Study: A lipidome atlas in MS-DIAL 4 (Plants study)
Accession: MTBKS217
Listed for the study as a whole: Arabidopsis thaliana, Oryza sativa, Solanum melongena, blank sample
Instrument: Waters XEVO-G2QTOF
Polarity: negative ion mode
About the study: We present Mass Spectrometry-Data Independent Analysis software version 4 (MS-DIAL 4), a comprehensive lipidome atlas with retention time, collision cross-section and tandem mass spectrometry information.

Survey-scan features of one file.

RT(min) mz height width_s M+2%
0.07 221.8432 1.2e3 11 -
0.12 206.9733 8.4e2 9 -
0.13 187.8612 7.2e2 6 -
0.15 176.8429 1.6e3 9 -
0.23 158.9763 1.7e3 11 -
0.24 146.9651 3.1e3 6 -
0.25 577.1576 1.9e4 5 7
0.25 289.0716 7.0e3 7 -
0.25 593.1519 2.4e3 7 -
0.25 623.1633 1.6e3 5 -
0.25 385.1192 1.2e3 7 -
0.25 661.1195 1.1e3 5 -
0.25 201.8477 7.2e2 5 -
0.29 173.0088 3.7e4 6 -
0.29 347.0264 1.3e4 6 -
0.29 142.9980 1.2e4 6 -
0.29 640.1546 7.8e3 8 -
0.29 112.9870 7.2e3 6 9
0.29 431.1929 4.4e3 6 -
0.29 129.0191 3.7e3 5 -
0.29 236.0049 3.6e3 6 -
0.29 219.0505 3.5e3 6 -
0.29 111.0081 2.0e3 6 -
0.29 174.9562 1.6e3 7 -
0.29 145.0134 1.4e3 6 -
0.29 257.0284 1.0e3 7 -
0.29 609.1445 9.9e2 9 -
0.29 385.1547 9.2e2 7 -
0.31 255.0269 3.7e3 6 -
0.31 254.0158 3.3e3 4 -
0.31 208.9878 1.6e3 7 -
0.31 387.1680 1.3e3 5 -
0.31 223.0605 1.1e3 9 -
0.31 448.1849 1.1e3 7 -
0.34 447.0940 9.3e3 7 -
0.34 117.0188 2.6e3 8 -
0.34 613.1305 9.8e2 5 -
0.37 100.9329 2.1e3 10 -
0.37 176.8434 1.9e3 18 -
0.37 180.8392 1.9e3 8 -
